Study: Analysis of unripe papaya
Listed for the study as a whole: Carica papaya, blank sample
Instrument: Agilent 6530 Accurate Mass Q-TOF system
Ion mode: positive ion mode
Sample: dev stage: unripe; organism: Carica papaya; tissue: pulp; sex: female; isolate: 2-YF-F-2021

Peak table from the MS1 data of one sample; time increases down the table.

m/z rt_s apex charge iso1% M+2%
163.118 1594 4.6e3 - - -
84.954 1594 2.2e3 - - -
111.999 1594 1.6e3 - - -
228.194 1596 1.4e3 - - -
171.146 1598 1.4e3 - - -
168.049 1598 2.6e3 - - -
330.260 1598 1.6e3 - - -
128.023 1600 1.5e3 - - -
330.264 1600 1.4e3 - - -
141.957 1601 3.9e3 - - -
230.248 1601 1.5e3 - - -
163.130 1602 4.5e3 - - -
223.987 1602 1.7e3 - - -
125.986 1603 3.0e3 - - -
318.297 1604 1.7e3 - - -
111.009 1604 1.7e3 - - -
127.023 1605 3.9e3 - - -
143.000 1605 2.0e3 - - -
84.960 1606 2.7e3 - - -
112.006 1607 1.7e3 - - -
228.194 1607 1.6e3 1 24 -
151.034 1609 5.2e3 - - -
223.990 1610 1.5e3 - - -
261.108 1610 3.3e3 - - -
228.194 1613 1.7e3 - - -
388.181 1614 1.7e3 - - -
223.988 1616 1.6e3 - - -
388.186 1617 2.0e3 - - -
178.056 1617 1.4e3 - - -
359.043 1617 1.4e3 - - -
223.094 1617 5.0e3 1 19 -
228.193 1618 1.5e3 - - -
404.204 1618 1.4e3 - - -
171.146 1619 1.5e3 - - -
409.159 1620 2.2e3 - - -
230.246 1620 1.5e3 - - -
425.133 1621 2.7e3 - - -
418.219 1621 3.2e3 - - -
404.204 1621 3.1e3 - - -
114.091 1621 1.8e3 - - -
